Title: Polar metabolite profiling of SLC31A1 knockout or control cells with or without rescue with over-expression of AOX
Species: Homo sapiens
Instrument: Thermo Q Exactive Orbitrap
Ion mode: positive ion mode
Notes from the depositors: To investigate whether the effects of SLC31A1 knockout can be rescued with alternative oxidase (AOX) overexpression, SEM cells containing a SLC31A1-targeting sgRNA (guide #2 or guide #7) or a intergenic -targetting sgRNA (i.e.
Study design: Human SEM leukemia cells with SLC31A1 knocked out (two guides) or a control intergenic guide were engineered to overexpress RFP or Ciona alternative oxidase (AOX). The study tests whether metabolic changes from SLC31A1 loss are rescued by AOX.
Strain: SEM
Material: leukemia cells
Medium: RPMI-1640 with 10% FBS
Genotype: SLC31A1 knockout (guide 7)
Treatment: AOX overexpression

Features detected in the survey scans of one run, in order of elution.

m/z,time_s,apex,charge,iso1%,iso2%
594.832,1086,1.9e5,-,-,-
88.112,1086,1.7e5,-,-,-
824.761,1086,1.7e5,-,-,-
210.943,1086,1.5e5,-,-,-
355.928,1086,1.5e5,-,-,-
102.055,1086,1.3e5,-,-,-
466.841,1088,3.8e5,-,-,-
747.826,1088,2.2e5,-,-,-
728.318,1088,2.1e5,-,-,-
128.935,1089,1.9e5,-,-,-
102.128,1089,1.0e5,-,-,-
129.138,1089,1.0e5,-,-,-
312.907,1089,9.6e4,-,-,-
329.004,1091,1.6e5,-,-,-
484.895,1091,1.5e5,-,-,-
275.035,1091,1.3e5,-,-,-
433.330,1091,9.6e4,-,-,-
331.208,1091,7.6e4,-,-,-
90.091,1092,1.2e5,-,-,-
100.112,1092,1.1e5,-,-,-
206.943,1092,7.5e4,-,-,-
84.963,1094,2.6e5,-,-,-
861.773,1094,1.1e5,-,-,-
914.759,1094,7.8e4,-,-,-
186.912,1094,7.3e4,-,-,-
75.055,1094,5.5e4,-,-,-
180.964,1095,3.2e5,-,-,-
850.781,1095,1.4e5,-,-,-
378.878,1095,1.3e5,-,-,-
188.092,1095,1.1e5,-,-,-
189.196,1095,7.7e4,-,-,-
251.185,1095,6.5e4,-,-,-
140.972,1096,2.8e5,-,-,-
710.816,1096,1.5e5,-,-,-
984.744,1096,1.4e5,-,-,-
136.062,1096,1.4e5,-,-,-
776.760,1096,1.3e5,-,-,-
872.765,1096,1.2e5,-,-,-
735.804,1096,8.0e4,-,-,-
128.143,1096,7.4e4,-,-,-
130.159,1096,7.1e4,-,-,-
273.167,1096,5.7e4,-,-,-
586.819,1098,3.8e5,-,-,-
608.802,1098,3.0e5,-,-,-
546.804,1098,2.9e5,-,-,-
652.764,1098,2.1e5,-,-,-
838.758,1098,2.0e5,-,-,-
922.746,1098,1.8e5,-,-,-
900.763,1098,1.8e5,-,-,-
798.745,1098,1.2e5,-,-,-
146.931,1098,9.7e4,-,-,-
780.706,1098,8.4e4,-,-,-
842.704,1098,7.6e4,-,-,-
765.769,1098,7.3e4,-,-,-
138.091,1098,5.1e4,-,-,-
670.801,1099,3.8e5,-,-,-
524.820,1099,3.5e5,-,-,-
630.781,1099,3.2e5,-,-,-
732.800,1099,2.8e5,-,-,-
692.779,1099,2.8e5,-,-,-
330.876,1099,2.6e5,-,-,-
674.742,1099,2.5e5,-,-,-
714.763,1099,2.4e5,-,-,-
608.776,1099,2.1e5,-,-,-
436.840,1099,1.7e5,-,-,-
398.844,1099,1.4e5,-,-,-
820.727,1099,9.7e4,-,-,-
332.894,1099,5.2e4,-,-,-
136.022,1099,5.2e4,-,-,-
129.102,1099,4.9e4,-,-,-
398.871,1099,4.3e4,-,-,-
564.837,1101,4.0e5,-,-,-
648.818,1101,3.5e5,-,-,-
816.781,1101,2.1e5,-,-,-
754.777,1101,2.0e5,-,-,-
736.745,1101,1.4e5,-,-,-
916.738,1101,9.4e4,-,-,-
420.853,1101,8.4e4,-,-,-
480.792,1101,8.2e4,-,-,-
794.797,1101,7.7e4,-,-,-
452.815,1101,6.1e4,-,-,-
504.812,1101,6.0e4,-,-,-
81.045,1101,4.6e4,-,-,-
116.071,1101,4.2e4,-,-,-
144.921,1102,2.7e5,-,-,-
664.793,1102,1.8e5,-,-,-
626.835,1102,1.5e5,-,-,-
374.891,1102,1.1e5,-,-,-
458.874,1102,1.0e5,-,-,-
938.721,1102,1.0e5,-,-,-
854.733,1102,1.0e5,-,-,-
690.716,1102,9.3e4,-,-,-
122.946,1102,6.3e4,-,-,-
313.143,1102,4.8e4,-,-,-
604.792,1102,3.4e4,-,-,-
144.933,1104,2.7e5,-,-,-
686.771,1104,1.9e5,-,-,-
748.769,1104,1.5e5,-,-,-
228.196,1104,1.3e5,-,-,-
144.919,1104,1.3e5,-,-,-
832.756,1104,1.2e5,-,-,-
624.746,1104,1.2e5,-,-,-
668.739,1104,9.4e4,-,-,-
397.850,1104,9.4e4,-,-,-
792.734,1104,6.2e4,-,-,-
146.980,1104,4.2e4,-,-,-
186.924,1104,4.1e4,-,-,-
251.000,1104,3.8e4,-,-,-
144.909,1104,3.6e4,-,-,-
186.918,1105,3.6e5,-,-,-
456.812,1105,3.2e5,-,-,-
518.786,1105,3.1e5,-,-,-
518.812,1105,2.5e5,-,-,-
584.757,1105,2.4e5,-,-,-
580.811,1105,2.1e5,-,-,-
562.774,1105,1.5e5,-,-,-
646.755,1105,1.5e5,-,-,-
680.763,1105,1.4e5,-,-,-
708.754,1105,1.3e5,-,-,-
290.910,1105,1.3e5,-,-,-
770.752,1105,1.2e5,-,-,-
172.153,1105,1.0e5,-,-,-
642.808,1105,1.0e5,-,-,-
726.789,1105,8.0e4,-,-,-
932.713,1105,7.4e4,-,-,-
848.724,1105,5.9e4,-,-,-
560.827,1105,5.6e4,-,-,-
586.756,1105,5.6e4,-,-,-
399.249,1105,5.2e4,-,-,-
520.785,1105,4.8e4,-,-,-
852.672,1105,4.8e4,-,-,-
808.709,1105,4.6e4,-,-,-
174.076,1105,4.1e4,-,-,-
79.990,1105,4.1e4,-,-,-
496.830,1107,3.0e5,-,-,-
558.828,1107,2.8e5,-,-,-
80.954,1107,2.7e5,-,-,-
412.847,1107,2.2e5,-,-,-
540.795,1107,1.8e5,-,-,-
602.794,1107,1.5e5,-,-,-
472.785,1107,1.5e5,-,-,-
624.772,1107,1.4e5,-,-,-
730.738,1107,1.3e5,-,-,-
160.908,1107,1.1e5,-,-,-
144.974,1107,1.1e5,-,-,-
870.708,1107,7.9e4,-,-,-
786.727,1107,7.9e4,-,-,-
640.720,1107,7.7e4,-,-,-
684.708,1107,7.5e4,-,-,-
368.818,1107,6.8e4,-,-,-
814.720,1107,6.4e4,-,-,-
746.713,1107,6.2e4,-,-,-
222.917,1107,6.1e4,-,-,-
330.864,1107,5.6e4,-,-,-
474.847,1107,5.1e4,-,-,-
115.123,1107,5.0e4,-,-,-
768.690,1107,4.6e4,-,-,-
160.061,1107,4.3e4,-,-,-
830.693,1107,4.2e4,-,-,-
796.685,1107,4.2e4,-,-,-
328.881,1107,3.7e4,-,-,-
774.700,1107,3.6e4,-,-,-
155.082,1107,3.6e4,-,-,-
166.090,1107,3.1e4,-,-,-
642.720,1107,3.0e4,-,-,-
494.768,1108,3.7e5,-,-,-
202.892,1108,3.2e5,-,-,-
144.923,1108,2.0e5,-,-,-
600.731,1108,1.6e5,-,-,-
352.845,1108,1.1e5,-,-,-
144.973,1108,1.1e5,-,-,-
556.765,1108,1.1e5,-,-,-
578.749,1108,1.0e5,-,-,-
160.893,1108,9.6e4,-,-,-
724.729,1108,9.4e4,-,-,-
662.730,1108,9.2e4,-,-,-
196.938,1108,9.0e4,-,-,-
306.882,1108,7.1e4,-,-,-
706.691,1108,6.7e4,-,-,-
185.923,1108,6.6e4,-,-,-
740.703,1108,5.8e4,-,-,-
208.155,1108,5.3e4,-,-,-
160.955,1108,5.2e4,-,-,-
202.180,1108,5.2e4,-,-,-
138.920,1108,4.7e4,-,-,-
598.784,1108,4.1e4,-,-,-
458.810,1108,3.5e4,-,-,-
790.674,1108,3.5e4,-,-,-
172.097,1108,3.2e4,-,-,-
144.922,1110,2.4e5,-,-,-
244.884,1110,2.1e5,-,-,-
444.769,1110,1.8e5,-,-,-
240.886,1110,1.6e5,-,-,-
702.746,1110,1.5e5,-,-,-
428.820,1110,1.3e5,-,-,-
160.895,1110,1.3e5,-,-,-
618.764,1110,1.1e5,-,-,-
164.898,1110,1.1e5,-,-,-
550.736,1110,7.6e4,-,-,-
678.700,1110,7.0e4,-,-,-
